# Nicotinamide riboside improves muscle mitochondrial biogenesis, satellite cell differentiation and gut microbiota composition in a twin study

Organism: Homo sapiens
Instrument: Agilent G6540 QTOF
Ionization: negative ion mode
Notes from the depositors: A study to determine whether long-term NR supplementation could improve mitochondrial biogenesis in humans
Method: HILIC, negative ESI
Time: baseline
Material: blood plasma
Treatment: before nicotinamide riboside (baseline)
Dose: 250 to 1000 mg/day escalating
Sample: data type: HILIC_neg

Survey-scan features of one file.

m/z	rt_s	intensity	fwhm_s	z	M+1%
743.012	679	1.1e3	10	-	-
695.001	679	1.1e3	27	-	-
775.005	679	1.1e3	19	-	-
735.001	679	1.1e3	36	-	-
771.004	679	1.1e3	30	-	-
366.995	679	1.1e3	14	-	-
705.001	679	1.0e3	40	-	-
669.005	679	1.0e3	3	-	-
773.003	679	9.9e2	49	-	-
822.992	679	9.8e2	13	-	-
861.007	679	9.6e2	35	-	-
298.995	680	1.2e3	12	-	-
402.997	680	1.1e3	4	-	-
398.999	680	1.0e3	6	-	-
671.000	680	1.0e3	17	1	56
839.004	680	9.1e2	29	-	-
291.004	680	9.0e2	4	-	-
632.999	681	1.1e3	46	-	-
320.996	681	1.0e3	7	-	-
544.990	681	1.0e3	7	-	-
811.003	681	9.9e2	28	-	-
372.999	681	9.7e2	4	-	-
921.012	681	9.0e2	10	-	-
877.008	681	8.5e2	12	-	-
923.005	681	7.9e2	57	-	-
532.996	681	1.2e3	37	-	-
617.001	681	1.2e3	41	-	-
700.997	681	1.1e3	6	-	-
719.004	681	1.1e3	23	-	-
474.997	681	1.0e3	7	-	-
693.000	682	1.1e3	50	-	-
753.004	682	1.1e3	51	-	-
622.994	682	9.6e2	9	-	-
742.996	682	9.5e2	13	-	-
873.001	682	8.4e2	7	-	-
260.996	682	7.8e2	23	-	-
582.999	683	1.2e3	50	-	-
498.999	683	1.2e3	53	-	-
252.991	683	1.1e3	4	-	-
748.998	683	1.0e3	26	-	-
663.001	683	1.0e3	34	-	-
689.002	683	9.3e2	28	-	-
813.005	683	8.7e2	33	-	-
288.997	683	7.9e2	9	-	-
606.997	684	1.2e3	57	-	-
380.989	684	1.1e3	7	-	-
785.001	684	1.0e3	14	-	-
661.005	684	9.3e2	7	-	-
925.008	684	9.2e2	12	-	-
574.994	684	8.0e2	7	-	-
494.992	684	1.2e3	30	-	-
272.996	684	1.1e3	3	-	-
481.000	684	1.1e3	9	-	-
590.998	684	1.1e3	49	-	-
336.995	684	1.1e3	17	-	-
668.996	684	1.1e3	4	-	-
512.998	684	1.1e3	15	-	-
682.994	684	1.0e3	5	-	-
827.006	684	9.8e2	67	-	-
577.000	685	1.2e3	56	-	-
540.993	685	1.2e3	7	-	-
382.995	685	1.1e3	4	-	-
454.994	685	1.1e3	9	-	-
791.005	685	9.1e2	17	-	-
348.993	685	8.6e2	7	-	-
762.991	685	7.8e2	9	-	-
701.004	686	1.0e3	15	-	-
857.006	686	8.6e2	32	-	-
328.987	686	8.3e2	4	-	-
907.005	686	8.3e2	24	-	-
550.997	686	1.2e3	35	-	-
473.003	686	1.2e3	5	-	-
592.996	686	1.1e3	25	-	-
510.999	686	1.1e3	37	-	-
647.000	686	1.1e3	46	-	-
656.998	686	1.0e3	25	-	-
362.992	686	9.7e2	17	-	-
589.001	686	9.2e2	7	-	-
911.003	686	7.7e2	17	-	-
386.987	687	1.1e3	7	-	-
687.003	687	1.1e3	15	-	-
354.997	687	1.1e3	6	-	-
334.987	687	9.9e2	7	-	-
675.007	687	9.3e2	7	-	-
829.002	687	9.0e2	35	-	-
460.991	687	1.2e3	7	-	-
458.991	687	1.2e3	3	-	-
653.001	687	1.1e3	46	-	-
360.997	687	1.1e3	4	-	-
749.009	687	8.6e2	8	-	-
320.995	687	8.4e2	4	-	-
696.999	688	1.1e3	11	-	-
420.999	688	1.1e3	8	-	-
703.002	688	9.7e2	34	-	-
840.998	688	9.3e2	18	-	-
821.004	688	8.7e2	27	-	-
669.003	689	1.2e3	35	-	-
348.997	689	1.2e3	9	-	-
446.996	689	1.2e3	49	-	-
807.005	689	1.1e3	37	-	-
